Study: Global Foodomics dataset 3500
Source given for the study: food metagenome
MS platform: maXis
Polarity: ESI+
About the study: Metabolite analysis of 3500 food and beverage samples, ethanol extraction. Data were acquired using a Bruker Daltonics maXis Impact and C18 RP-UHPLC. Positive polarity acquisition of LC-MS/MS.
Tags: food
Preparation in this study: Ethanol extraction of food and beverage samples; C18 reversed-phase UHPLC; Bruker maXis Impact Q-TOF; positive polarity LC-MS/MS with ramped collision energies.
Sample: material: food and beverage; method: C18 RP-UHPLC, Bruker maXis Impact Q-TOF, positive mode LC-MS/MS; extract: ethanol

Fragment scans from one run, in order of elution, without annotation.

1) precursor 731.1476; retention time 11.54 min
99.078 [1.4] 117.090 [1.9] 157.118 [1.6] 203.048 [1.3] 351.216 [1.4] 380.237 [1.7] 389.242 [1.7] 402.248 [1.6]
409.259 [2.4] 417.257 [2.9] 438.277 [2.2] 446.275 [2.1] 447.281 [2.1] 467.297 [2.0] 475.299 [2.2] 482.302 [1.4]
496.319 [1.6] 496.821 [1.6] 505.334 [1.8] 533.336 [2.0] 579.364 [1.6] 621.404 [1.9] 682.119 [1.3] 682.450 [2.5]
693.442 [1.5] 695.439 [1.9] 696.442 [1.5] 731.149 [100.0]

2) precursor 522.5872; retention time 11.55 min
80.948 [1.1] 176.065 [1.2] 203.050 [1.3] 242.280 [1.0] 270.309 [3.1] 381.324 [1.1] 520.573 [11.2] 522.588 [100.0]

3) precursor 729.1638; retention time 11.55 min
117.090 [44.7] 175.126 [37.2] 388.239 [56.3] 389.244 [51.5] 405.240 [52.7] 409.256 [37.2] 409.761 [36.8] 417.260 [73.7]
431.271 [37.6] 446.277 [42.4] 447.289 [49.1] 463.284 [35.8] 467.302 [47.5] 475.297 [56.3] 504.315 [49.7] 505.324 [56.2]
533.339 [45.5] 679.450 [39.0] 682.116 [40.8] 682.448 [69.7] 692.935 [37.4] 693.193 [37.6] 695.439 [35.0] 725.954 [51.1]
726.213 [70.9] 726.468 [100.0] 726.710 [46.1] 726.979 [37.6]

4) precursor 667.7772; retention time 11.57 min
117.089 [1.4] 175.129 [2.0] 186.121 [1.8] 313.196 [1.3] 331.205 [1.4] 351.216 [1.3] 371.234 [1.1] 380.238 [3.5]
389.245 [2.8] 409.261 [3.5] 409.763 [1.4] 438.279 [3.8] 438.777 [2.3] 447.286 [4.6] 467.299 [3.6] 467.806 [1.4]
496.321 [4.2] 496.822 [1.8] 503.313 [1.1] 505.325 [2.7] 506.325 [1.7] 525.343 [2.1] 525.844 [1.6] 554.357 [1.6]
563.363 [3.5] 621.409 [4.1] 622.405 [1.6] 667.776 [100.0]

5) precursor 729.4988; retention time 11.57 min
117.089 [34.9] 175.130 [32.3] 186.122 [28.5] 380.241 [28.8] 388.238 [26.1] 389.248 [45.7] 409.259 [27.3] 417.256 [37.1]
424.270 [27.9] 431.268 [29.6] 438.279 [54.0] 446.275 [52.7] 447.286 [44.5] 463.272 [26.4] 475.295 [41.3] 496.323 [25.3]
504.325 [32.8] 505.328 [38.7] 533.340 [43.9] 562.356 [31.9] 621.406 [35.5] 682.128 [41.7] 692.948 [31.3] 693.194 [29.7]
725.961 [28.7] 726.214 [100.0] 726.470 [58.9] 726.719 [27.9]

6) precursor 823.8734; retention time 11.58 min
99.080 [1.9] 117.088 [1.4] 133.085 [1.6] 157.118 [1.8] 175.133 [1.6] 206.138 [1.5] 402.237 [1.9] 438.284 [1.5]
446.273 [1.6] 447.274 [2.6] 454.271 [1.8] 460.288 [1.6] 469.280 [1.6] 505.328 [1.8] 527.325 [1.6] 549.233 [2.2]
556.340 [1.6] 585.367 [2.1] 621.389 [1.9] 643.402 [1.7] 672.426 [1.4] 679.463 [1.6] 723.477 [1.7] 745.822 [1.7]
760.163 [1.4] 795.529 [1.5] 809.195 [1.5] 823.871 [100.0]

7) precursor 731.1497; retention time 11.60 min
99.080 [1.1] 117.088 [1.2] 359.216 [1.4] 380.240 [1.9] 388.237 [1.5] 389.246 [1.9] 405.242 [1.1] 409.258 [2.0]
417.253 [1.3] 438.280 [2.1] 446.283 [1.5] 446.779 [1.2] 447.286 [2.5] 463.279 [1.4] 467.299 [1.5] 475.300 [2.8]
496.327 [1.3] 496.830 [1.7] 504.315 [2.1] 505.327 [2.0] 533.337 [1.9] 533.844 [1.3] 563.367 [1.6] 621.407 [1.6]
637.398 [1.5] 679.447 [2.1] 693.437 [1.2] 731.149 [100.0]

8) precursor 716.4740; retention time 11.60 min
175.130 [3.1] 203.049 [3.9] 361.217 [1.8] 365.097 [1.9] 395.244 [2.0] 419.251 [1.9] 424.262 [3.6] 438.280 [3.6]
438.781 [2.2] 447.282 [1.8] 453.284 [2.9] 453.785 [1.7] 467.302 [1.9] 477.294 [2.3] 482.304 [2.4] 482.805 [2.0]
496.333 [2.0] 496.821 [1.9] 505.324 [2.2] 511.318 [2.1] 621.408 [2.1] 667.440 [3.3] 667.773 [3.0] 671.183 [2.4]
671.425 [1.8] 709.461 [2.0] 714.959 [6.9] 716.473 [100.0]

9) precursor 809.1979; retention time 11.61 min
99.079 [1.6] 117.090 [2.2] 133.082 [1.2] 175.130 [1.9] 186.121 [1.5] 389.223 [1.6] 418.247 [1.2] 446.275 [1.4]
447.278 [1.9] 454.268 [1.7] 460.303 [1.2] 461.277 [1.4] 477.298 [1.3] 497.321 [1.4] 562.863 [1.6] 570.345 [1.6]
621.395 [1.3] 639.480 [1.7] 650.402 [1.1] 679.448 [1.3] 730.824 [1.2] 760.505 [1.9] 794.523 [2.4] 795.530 [1.7]
805.559 [2.2] 806.564 [1.8] 807.558 [1.6] 809.196 [100.0]

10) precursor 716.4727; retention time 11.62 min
117.089 [1.9] 203.051 [3.4] 366.224 [2.1] 395.242 [3.0] 409.260 [2.6] 409.762 [1.6] 419.255 [1.7] 424.261 [3.1]
433.269 [1.5] 438.280 [3.0] 447.286 [2.7] 453.283 [3.2] 467.300 [2.9] 482.308 [2.9] 505.328 [1.9] 511.326 [1.5]
525.341 [1.6] 593.379 [1.6] 621.414 [2.0] 667.443 [1.9] 667.770 [2.5] 668.107 [2.4] 671.183 [2.0] 671.436 [1.5]
679.444 [2.5] 709.458 [1.7] 714.962 [5.7] 716.474 [100.0]

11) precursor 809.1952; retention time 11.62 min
87.043 [1.8] 99.078 [1.6] 117.089 [1.5] 133.083 [2.2] 157.120 [2.2] 389.243 [2.0] 418.254 [1.4] 433.266 [1.5]
447.273 [2.9] 454.278 [1.5] 505.309 [2.6] 511.327 [1.6] 512.818 [1.7] 523.310 [1.4] 534.329 [1.9] 534.833 [1.5]
563.351 [2.0] 621.412 [2.5] 679.449 [2.4] 731.147 [1.7] 737.487 [1.7] 781.517 [1.6] 794.528 [1.4] 795.531 [1.6]
805.569 [1.9] 806.559 [2.6] 807.574 [1.5] 809.197 [100.0]

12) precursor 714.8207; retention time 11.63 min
175.131 [49.3] 203.052 [43.3] 366.222 [87.1] 380.241 [52.6] 389.246 [66.1] 409.260 [42.7] 409.762 [59.2] 419.257 [56.8]
424.267 [70.6] 438.276 [92.2] 447.287 [80.8] 453.282 [77.8] 453.786 [62.8] 467.299 [79.9] 477.296 [52.6] 505.331 [68.8]
540.348 [60.1] 540.842 [55.9] 563.364 [43.3] 564.375 [45.0] 583.383 [40.3] 667.442 [95.8] 667.778 [100.0] 668.116 [38.4]
671.173 [54.1] 671.443 [38.1] 679.456 [43.0] 712.470 [39.3]

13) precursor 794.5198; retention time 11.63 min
117.090 [1.3] 157.120 [2.3] 175.130 [1.5] 357.219 [1.6] 381.227 [1.3] 410.255 [1.3] 425.257 [2.1] 433.267 [1.5]
439.271 [2.1] 446.277 [1.3] 467.299 [1.5] 468.298 [1.7] 497.305 [1.7] 504.312 [1.3] 511.819 [1.5] 519.324 [1.3]
540.337 [1.5] 621.405 [1.4] 739.465 [1.3] 740.483 [1.3] 745.491 [2.4] 745.830 [3.2] 746.156 [1.4] 751.480 [1.3]
751.727 [2.3] 751.979 [2.7] 767.506 [1.4] 794.523 [100.0]

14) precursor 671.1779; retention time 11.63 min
667.442 [22.4] 667.776 [100.0] 667.930 [2.0] 668.112 [92.7] 668.445 [38.4] 668.778 [14.5] 669.114 [4.6] 671.180 [16.2]

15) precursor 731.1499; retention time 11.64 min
99.080 [1.9] 133.086 [1.5] 313.197 [1.3] 380.241 [1.6] 388.234 [1.4] 389.243 [2.3] 409.264 [1.9] 417.258 [2.6]
438.281 [2.9] 438.779 [1.7] 446.278 [2.0] 446.784 [1.5] 447.286 [2.7] 463.278 [1.8] 467.298 [1.7] 475.295 [2.4]
496.325 [1.4] 504.319 [2.8] 505.320 [2.3] 533.341 [1.9] 562.364 [2.1] 563.365 [1.7] 591.379 [1.9] 621.410 [1.9]
679.450 [1.7] 695.445 [1.6] 729.465 [5.4] 731.150 [100.0]

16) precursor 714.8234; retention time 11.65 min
99.078 [53.8] 115.074 [54.8] 117.089 [68.6] 366.231 [88.1] 389.247 [96.2] 402.258 [52.6] 409.260 [51.9] 419.256 [58.3]
424.265 [100.0] 438.280 [80.8] 447.287 [83.0] 453.286 [56.4] 467.297 [76.6] 482.306 [52.6] 482.807 [66.3] 496.324 [59.3]
505.329 [75.3] 511.320 [58.7] 525.342 [56.4] 563.371 [91.7] 569.370 [56.1] 621.404 [67.0] 667.442 [93.6] 667.774 [98.1]
670.949 [52.6] 671.185 [95.2] 679.452 [95.2] 709.453 [82.1]

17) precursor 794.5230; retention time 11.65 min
99.079 [1.7] 117.089 [2.3] 133.084 [1.7] 175.131 [1.3] 417.254 [1.3] 425.253 [1.9] 431.270 [1.5] 447.286 [1.6]
453.282 [1.5] 454.278 [1.9] 461.283 [1.8] 496.328 [1.6] 504.324 [1.4] 541.340 [1.7] 583.383 [1.4] 595.360 [1.4]
599.382 [1.4] 628.398 [1.5] 723.481 [1.4] 731.146 [1.7] 737.490 [1.7] 745.489 [1.5] 745.831 [1.3] 751.485 [1.6]
751.728 [1.6] 751.983 [2.0] 752.489 [1.6] 794.524 [100.0]

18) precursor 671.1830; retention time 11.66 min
667.444 [19.2] 667.778 [100.0] 668.111 [81.7] 668.446 [38.3] 668.783 [13.0] 669.122 [2.8] 671.183 [17.8]

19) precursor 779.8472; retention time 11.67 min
99.079 [1.4] 117.088 [2.5] 203.051 [2.8] 374.228 [1.5] 402.255 [1.3] 446.282 [1.3] 447.292 [1.6] 461.284 [2.0]
468.296 [1.3] 475.294 [1.9] 490.306 [1.3] 504.320 [2.2] 511.326 [1.2] 519.329 [1.7] 519.821 [1.7] 533.330 [1.2]
563.375 [1.2] 577.366 [1.6] 591.388 [1.5] 621.417 [1.6] 730.821 [2.5] 731.155 [5.3] 731.488 [2.1] 737.500 [1.3]
740.728 [3.7] 740.985 [1.3] 741.223 [1.4] 779.846 [100.0]

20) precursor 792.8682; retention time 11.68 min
99.079 [60.1] 117.089 [100.0] 133.084 [73.7] 157.120 [60.9] 175.131 [100.0] 233.173 [72.4] 396.240 [83.9] 402.254 [52.7]
425.251 [74.1] 432.261 [73.2] 438.278 [62.9] 447.286 [93.8] 454.276 [61.7] 461.283 [56.0] 467.805 [56.8] 483.295 [69.5]
497.316 [54.3] 505.325 [70.4] 512.316 [53.9] 570.355 [74.9] 599.380 [62.2] 628.389 [53.5] 679.454 [76.1] 737.490 [73.7]
751.488 [65.0] 751.727 [86.8] 751.983 [66.7] 769.473 [54.3]

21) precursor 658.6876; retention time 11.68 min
117.091 [41.6] 203.050 [52.1] 313.194 [34.6] 351.212 [36.7] 365.099 [75.5] 371.238 [48.2] 380.242 [52.4] 389.255 [47.2]
409.268 [62.9] 432.262 [46.5] 437.266 [30.4] 438.281 [100.0] 438.778 [42.0] 447.282 [62.3] 467.301 [57.3] 467.813 [30.8]
475.830 [30.8] 505.323 [34.3] 525.345 [31.8] 533.336 [32.5] 541.332 [32.5] 545.360 [35.0] 554.355 [32.5] 563.364 [42.7]
621.395 [39.5] 656.416 [30.4] 656.665 [53.9] 656.927 [50.0]

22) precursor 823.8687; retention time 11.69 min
371.238 [2.6] 393.205 [2.8] 409.263 [2.4] 438.782 [2.2] 447.284 [4.4] 467.299 [2.6] 469.280 [3.5] 469.789 [2.2]
496.326 [2.1] 527.318 [4.4] 556.842 [2.3] 563.374 [2.2] 585.365 [3.2] 614.391 [3.2] 614.888 [2.9] 621.410 [2.3]
737.484 [2.2] 738.492 [2.6] 765.499 [2.4] 779.530 [2.2] 780.182 [3.6] 795.540 [3.1] 799.497 [2.3] 809.205 [3.0]
821.025 [2.8] 821.261 [2.1] 821.524 [3.2] 823.873 [100.0]

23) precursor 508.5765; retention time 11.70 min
134.999 [1.3] 203.050 [10.6] 204.053 [1.2] 256.297 [1.5] 270.312 [1.0] 284.325 [1.0] 505.336 [0.8] 506.553 [1.5]
508.574 [100.0]

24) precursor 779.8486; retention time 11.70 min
99.080 [1.7] 115.074 [1.4] 117.090 [2.0] 151.083 [1.2] 175.127 [1.3] 203.048 [1.6] 359.216 [1.6] 374.221 [1.5]
381.230 [1.5] 409.259 [1.2] 424.266 [1.4] 432.260 [1.5] 438.272 [1.4] 447.286 [1.2] 461.282 [1.5] 467.300 [1.4]
490.812 [1.3] 519.329 [2.6] 525.333 [1.6] 548.336 [1.6] 548.835 [1.2] 563.366 [1.2] 613.393 [1.2] 621.411 [1.6]
731.142 [1.6] 740.464 [1.3] 740.737 [1.3] 779.848 [100.0]

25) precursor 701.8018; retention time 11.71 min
117.090 [3.9] 331.200 [2.2] 365.103 [2.2] 373.733 [1.8] 389.236 [2.4] 402.254 [2.8] 402.755 [2.6] 409.256 [2.1]
431.273 [4.9] 433.264 [1.9] 438.283 [4.4] 447.285 [2.6] 467.804 [2.0] 489.313 [2.9] 490.302 [2.1] 505.334 [2.0]
518.335 [2.5] 563.375 [1.8] 605.389 [2.3] 607.393 [2.2] 621.408 [2.4] 660.173 [1.9] 679.449 [2.1] 681.941 [2.8]
682.191 [2.5] 682.457 [3.0] 682.938 [2.1] 701.800 [100.0]

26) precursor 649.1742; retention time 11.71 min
117.088 [5.5] 387.236 [4.3] 388.237 [4.4] 411.920 [4.3] 461.288 [5.2] 504.312 [7.8] 519.333 [4.7] 570.356 [4.6]
646.164 [4.6] 649.170 [100.0]

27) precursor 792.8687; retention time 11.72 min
99.078 [79.0] 117.089 [88.8] 157.118 [73.7] 173.092 [95.1] 175.131 [77.2] 186.120 [67.4] 380.241 [98.7] 389.249 [68.3]
425.255 [78.1] 438.280 [95.1] 447.291 [76.8] 454.279 [71.9] 454.777 [82.6] 467.294 [75.4] 483.297 [92.4] 483.798 [75.9]
505.328 [97.3] 512.313 [91.5] 512.816 [62.9] 519.329 [87.1] 541.841 [76.8] 563.364 [100.0] 570.352 [68.3] 599.378 [97.8]
621.402 [67.9] 679.448 [81.7] 769.480 [80.8] 789.179 [64.3]

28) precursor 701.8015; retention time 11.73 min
117.088 [1.5] 175.128 [1.5] 208.136 [1.4] 344.210 [1.9] 375.231 [2.5] 380.239 [2.1] 389.239 [1.7] 402.251 [2.6]
402.746 [1.6] 409.262 [1.4] 431.273 [2.5] 438.279 [2.0] 447.302 [1.4] 460.294 [2.2] 460.796 [2.5] 467.308 [2.9]
496.824 [1.4] 505.327 [2.4] 518.332 [1.7] 525.347 [1.6] 525.841 [1.5] 547.353 [2.1] 549.363 [1.9] 554.362 [1.8]
621.406 [1.5] 660.422 [1.7] 679.456 [1.8] 701.800 [100.0]

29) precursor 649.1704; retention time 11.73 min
133.084 [5.6] 177.112 [4.4] 374.226 [3.7] 418.251 [3.8] 446.279 [5.1] 447.275 [3.5] 476.288 [3.3] 481.299 [4.3]
527.330 [3.2] 606.369 [4.1] 613.397 [3.2] 647.422 [4.0] 649.168 [100.0]

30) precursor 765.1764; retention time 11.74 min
101.070 [4.8] 117.090 [1.4] 164.005 [1.7] 365.101 [1.6] 381.229 [1.4] 389.250 [1.6] 410.251 [1.5] 424.269 [1.7]
453.286 [1.5] 467.295 [1.8] 468.289 [2.0] 475.292 [1.4] 482.311 [2.4] 526.339 [1.7] 533.341 [3.0] 584.372 [1.6]
621.406 [1.9] 679.450 [2.1] 709.451 [2.0] 716.144 [2.9] 716.469 [3.4] 716.812 [1.6] 717.140 [2.0] 762.487 [2.1]
762.993 [1.7] 763.230 [1.7] 763.536 [1.9] 765.173 [100.0]

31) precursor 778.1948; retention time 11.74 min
87.043 [53.2] 117.089 [100.0] 157.121 [60.4] 175.130 [76.6] 331.210 [63.3] 374.222 [70.8] 403.243 [95.3] 432.263 [60.8]
438.281 [79.2] 447.283 [51.1] 461.286 [56.1] 461.786 [73.7] 467.301 [58.6] 490.305 [85.3] 519.319 [84.2] 519.827 [51.1]
548.346 [78.4] 551.328 [59.0] 563.371 [60.1] 577.363 [57.6] 606.384 [77.7] 607.388 [63.3] 621.415 [66.9] 635.406 [60.8]
679.456 [88.5] 725.456 [51.8] 737.486 [75.5] 774.833 [91.0]

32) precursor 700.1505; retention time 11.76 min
157.120 [27.1] 351.211 [23.5] 375.232 [32.2] 389.246 [33.3] 402.255 [39.0] 409.261 [40.6] 431.272 [59.1] 433.280 [26.1]
447.287 [41.1] 460.296 [43.2] 467.298 [45.2] 489.323 [25.8] 489.815 [29.5] 491.313 [25.6] 505.325 [33.6] 525.342 [24.9]
525.846 [23.5] 547.355 [25.3] 607.396 [28.8] 621.419 [25.8] 679.443 [29.0] 682.195 [35.4] 696.448 [27.2] 696.700 [91.8]
696.948 [100.0] 697.204 [43.2] 697.459 [47.9] 697.697 [26.1]

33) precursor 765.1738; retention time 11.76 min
99.081 [1.5] 101.069 [10.2] 117.088 [1.8] 172.106 [2.0] 380.242 [1.8] 381.231 [1.5] 389.242 [2.5] 409.259 [1.3]
410.256 [1.3] 417.258 [1.3] 438.284 [2.1] 467.299 [1.7] 468.783 [1.3] 496.320 [1.9] 497.315 [1.7] 505.332 [1.4]
526.330 [2.2] 526.840 [1.4] 555.352 [1.3] 555.861 [1.9] 562.360 [1.4] 621.419 [2.5] 679.452 [1.5] 716.134 [1.7]
716.476 [2.0] 729.715 [1.7] 762.992 [1.8] 765.171 [100.0]

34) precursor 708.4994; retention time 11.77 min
99.078 [5.6] 203.050 [4.6] 233.171 [5.3] 374.222 [3.8] 425.275 [4.2] 432.270 [5.8] 439.199 [7.2] 468.287 [5.9]
476.288 [4.6] 495.260 [55.0] 496.264 [20.4] 511.330 [4.3] 526.842 [4.2] 551.321 [93.8] 552.325 [32.4] 553.332 [6.2]
554.352 [4.4] 599.390 [4.0] 607.383 [100.0] 608.386 [41.6] 609.387 [8.7] 663.444 [82.9] 664.448 [40.9] 665.453 [9.1]
686.789 [14.0] 687.126 [8.9] 687.458 [8.3] 687.810 [4.1]

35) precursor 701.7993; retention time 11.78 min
117.090 [2.1] 186.122 [1.7] 380.242 [1.9] 389.243 [1.4] 402.252 [1.9] 431.272 [2.1] 431.770 [1.7] 433.272 [3.5]
438.283 [2.4] 447.286 [1.3] 460.295 [2.0] 460.797 [1.5] 467.300 [2.1] 489.314 [2.0] 491.319 [1.3] 496.328 [1.2]
496.828 [1.3] 505.326 [2.3] 518.337 [1.7] 518.835 [1.4] 547.355 [1.2] 549.350 [1.6] 554.366 [1.4] 563.365 [1.6]
607.386 [1.4] 621.409 [2.5] 665.436 [2.4] 701.802 [100.0]

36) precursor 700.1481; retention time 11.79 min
117.093 [12.4] 175.131 [14.8] 186.124 [13.0] 203.045 [12.3] 380.249 [12.4] 402.253 [13.2] 409.263 [18.2] 431.268 [13.8]
431.781 [14.8] 438.283 [22.9] 447.286 [19.9] 460.296 [22.8] 460.794 [13.7] 467.298 [15.8] 489.313 [25.0] 491.323 [13.7]
496.323 [20.5] 505.331 [21.7] 563.363 [21.9] 607.396 [18.6] 621.403 [13.8] 679.450 [18.8] 696.452 [31.3] 696.701 [93.7]
696.949 [100.0] 697.202 [65.2] 697.455 [35.7] 697.710 [17.6]

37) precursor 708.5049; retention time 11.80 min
133.084 [11.8] 203.048 [10.3] 361.217 [11.7] 424.266 [10.4] 439.201 [10.4] 447.271 [11.7] 468.283 [11.0] 476.789 [11.8]
495.260 [64.3] 496.260 [37.5] 497.265 [10.9] 512.319 [11.2] 551.326 [81.9] 552.325 [56.6] 553.318 [10.4] 562.354 [17.3]
607.382 [100.0] 608.384 [48.7] 663.441 [98.1] 664.447 [58.0] 665.440 [14.6] 670.925 [11.3] 686.791 [56.0] 687.134 [39.1]
687.462 [27.1] 687.807 [11.4] 696.446 [13.3] 706.768 [11.1]

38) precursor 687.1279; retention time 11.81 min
99.079 [1.6] 117.089 [2.6] 175.132 [2.5] 186.123 [2.3] 313.193 [2.0] 371.234 [2.4] 380.241 [3.4] 389.244 [3.5]
409.258 [2.6] 409.765 [1.7] 438.280 [3.2] 438.783 [2.2] 447.290 [4.4] 467.305 [2.3] 467.804 [2.7] 496.317 [3.6]
505.330 [4.0] 525.341 [2.2] 554.374 [1.9] 563.363 [2.4] 583.372 [1.7] 621.407 [3.7] 671.186 [2.6] 671.433 [2.6]
679.453 [3.2] 680.452 [1.8] 685.428 [37.0] 687.124 [100.0]

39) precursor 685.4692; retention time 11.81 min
117.091 [18.0] 175.131 [16.3] 186.120 [15.1] 203.050 [14.3] 313.191 [12.6] 380.237 [28.0] 389.245 [20.6] 409.262 [30.9]
409.753 [21.4] 438.277 [17.1] 438.794 [12.1] 447.286 [29.8] 467.299 [18.7] 467.808 [13.8] 505.329 [23.1] 525.341 [15.9]
526.355 [12.7] 554.362 [16.3] 563.360 [16.5] 621.408 [23.2] 671.432 [13.2] 679.447 [34.6] 681.937 [52.4] 682.189 [74.3]
682.440 [100.0] 682.687 [45.3] 682.945 [17.3]

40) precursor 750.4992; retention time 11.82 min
115.075 [1.9] 117.089 [2.6] 175.129 [2.3] 186.121 [2.8] 273.186 [2.2] 405.240 [1.7] 409.259 [2.8] 417.248 [2.4]
431.274 [1.6] 438.278 [3.2] 446.284 [2.3] 447.288 [2.2] 448.294 [1.8] 467.306 [2.1] 475.299 [1.6] 504.323 [3.6]
533.339 [1.8] 562.356 [2.8] 679.445 [2.9] 695.441 [2.1] 701.804 [2.5] 702.131 [2.7] 707.456 [1.7] 707.702 [2.3]
707.946 [3.2] 718.475 [1.8] 737.501 [3.5] 750.498 [100.0]

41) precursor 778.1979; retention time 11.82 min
115.075 [32.4] 117.089 [56.5] 151.083 [57.9] 186.117 [33.5] 203.052 [38.5] 374.222 [36.6] 377.203 [34.1] 389.246 [42.4]
403.238 [55.4] 409.264 [44.6] 432.265 [100.0] 438.780 [32.7] 447.288 [38.5] 461.285 [49.0] 467.302 [36.8] 468.304 [36.6]
490.307 [43.8] 505.330 [71.5] 519.323 [79.2] 548.343 [37.1] 563.374 [38.2] 577.370 [41.3] 606.391 [35.4] 621.419 [46.0]
693.946 [33.8] 740.982 [33.8] 774.501 [47.9] 774.835 [32.7]

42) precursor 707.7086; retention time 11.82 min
166.086 [6.2] 203.048 [8.2] 366.222 [3.9] 381.236 [4.4] 432.262 [4.2] 489.324 [3.7] 495.268 [11.2] 511.331 [4.3]
519.327 [4.7] 520.327 [3.9] 551.325 [13.0] 552.322 [4.1] 563.361 [6.4] 607.381 [11.1] 608.386 [8.0] 663.439 [9.9]
664.445 [10.7] 665.462 [4.4] 686.795 [30.7] 687.125 [21.4] 687.459 [22.0] 687.800 [6.7] 696.447 [4.0] 705.458 [9.9]
707.704 [100.0]

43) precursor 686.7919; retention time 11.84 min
117.089 [2.8] 175.131 [3.0] 186.122 [1.7] 313.197 [2.5] 351.225 [1.9] 371.232 [1.4] 380.240 [3.2] 380.745 [1.5]
389.243 [2.6] 409.259 [4.9] 409.759 [1.7] 438.283 [4.4] 438.786 [1.9] 447.288 [3.7] 467.299 [4.7] 467.803 [2.3]
496.320 [3.1] 496.827 [1.6] 505.326 [4.2] 525.346 [2.6] 554.860 [1.5] 563.373 [3.6] 621.406 [4.8] 622.410 [2.5]
671.189 [1.6] 679.446 [3.9] 680.453 [1.9] 686.791 [100.0]

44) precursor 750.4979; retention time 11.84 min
117.089 [2.1] 380.234 [1.4] 389.247 [1.6] 405.241 [1.9] 409.262 [1.5] 417.763 [1.6] 424.270 [1.4] 438.284 [1.8]
446.276 [2.6] 447.287 [1.9] 463.287 [2.0] 467.296 [2.2] 475.298 [2.2] 475.806 [2.1] 496.325 [3.1] 504.321 [1.9]
504.821 [1.5] 505.326 [2.4] 533.844 [1.4] 621.414 [1.4] 679.441 [1.7] 701.461 [1.5] 701.804 [2.5] 707.707 [2.4]
708.208 [1.6] 709.461 [1.6] 735.486 [1.6] 750.498 [100.0]

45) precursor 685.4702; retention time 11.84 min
233.170 [45.6] 322.202 [29.8] 351.220 [44.9] 380.242 [53.7] 389.248 [38.2] 409.263 [60.1] 438.283 [70.1] 438.788 [26.9]
447.287 [100.0] 467.301 [75.0] 467.806 [63.2] 496.320 [61.6] 505.329 [56.9] 525.343 [26.2] 525.847 [35.9] 563.371 [45.6]
621.409 [49.7] 679.449 [58.8] 680.449 [27.8] 681.935 [68.2] 682.182 [71.5] 682.437 [73.1] 682.693 [76.3] 683.428 [26.1]

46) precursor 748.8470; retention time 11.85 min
99.079 [61.7] 117.092 [66.7] 157.118 [51.3] 380.740 [74.2] 389.250 [70.8] 405.238 [50.8] 417.260 [50.4] 438.288 [75.0]
446.275 [75.8] 453.291 [71.7] 463.273 [60.8] 475.299 [100.0] 496.821 [62.9] 504.326 [75.8] 504.825 [51.3] 505.321 [65.4]
554.353 [54.6] 562.359 [51.3] 563.365 [60.0] 591.380 [52.9] 679.446 [60.0] 701.471 [55.8] 707.706 [62.1] 708.465 [62.1]
723.476 [65.0] 729.722 [77.1] 730.208 [52.1] 737.486 [77.1]

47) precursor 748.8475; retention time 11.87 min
117.091 [100.0] 175.132 [49.8] 186.122 [72.9] 233.173 [60.6] 359.216 [56.0] 380.243 [60.3] 389.250 [85.7] 408.253 [57.5]
409.263 [80.3] 438.279 [57.5] 447.286 [52.9] 467.303 [61.0] 475.295 [68.4] 496.330 [89.2] 505.324 [71.8] 518.335 [49.0]
533.343 [87.3] 533.848 [79.5] 562.361 [80.3] 579.361 [59.5] 591.383 [53.3] 621.414 [61.4] 622.422 [49.0] 679.444 [74.1]
701.803 [54.8] 707.702 [83.4] 737.497 [98.0] 738.506 [57.5]

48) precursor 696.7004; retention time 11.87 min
99.080 [4.6] 117.091 [5.5] 177.114 [5.6] 313.190 [6.7] 335.204 [6.2] 342.212 [4.8] 373.233 [4.5] 375.231 [5.7]
402.255 [6.3] 409.263 [10.4] 431.267 [8.4] 433.270 [5.8] 438.280 [7.5] 447.285 [9.3] 460.298 [7.7] 467.305 [7.1]
489.315 [8.0] 505.316 [7.9] 525.347 [5.6] 526.332 [4.6] 549.348 [8.9] 563.374 [6.0] 607.385 [8.4] 679.442 [5.6]
693.190 [6.3] 693.457 [5.8] 693.694 [4.9] 696.700 [100.0]

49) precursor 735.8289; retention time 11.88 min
157.121 [1.8] 175.132 [1.9] 313.194 [2.2] 380.741 [1.8] 395.246 [2.2] 409.259 [1.8] 424.267 [1.9] 453.284 [3.0]
467.310 [1.8] 467.802 [2.5] 482.811 [1.8] 496.329 [1.7] 496.822 [2.0] 505.329 [2.8] 540.847 [1.8] 554.367 [1.5]
563.367 [1.8] 651.410 [1.6] 679.460 [1.8] 686.803 [3.9] 687.122 [4.8] 687.454 [2.4] 696.448 [2.4] 696.699 [3.9]
696.946 [3.3] 718.714 [2.1] 733.486 [1.9] 735.823 [100.0]

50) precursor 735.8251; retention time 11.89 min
117.087 [2.6] 366.228 [2.4] 389.249 [2.1] 395.246 [3.0] 409.259 [2.4] 438.282 [2.5] 447.289 [2.0] 453.286 [3.1]
453.791 [1.9] 482.307 [3.2] 505.330 [2.1] 511.328 [1.8] 525.346 [1.8] 563.370 [2.2] 621.415 [2.8] 679.457 [2.5]
686.792 [3.8] 687.119 [3.2] 687.462 [4.2] 696.437 [2.1] 709.462 [2.7] 718.470 [1.9] 718.711 [2.4] 718.956 [2.0]
719.210 [2.0] 732.975 [2.2] 733.479 [2.3] 735.825 [100.0]

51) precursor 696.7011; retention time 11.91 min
157.121 [4.3] 175.131 [6.1] 186.123 [5.4] 226.949 [4.6] 375.224 [5.7] 389.250 [6.3] 409.265 [12.8] 431.276 [4.8]
433.263 [8.5] 438.288 [9.5] 439.272 [5.2] 447.286 [6.5] 460.289 [4.4] 467.298 [6.9] 490.309 [4.2] 506.304 [5.0]
526.340 [4.5] 559.508 [5.1] 583.395 [5.0] 606.907 [4.2] 607.398 [4.5] 621.408 [4.6] 693.191 [4.5] 694.455 [4.3]
696.702 [100.0]
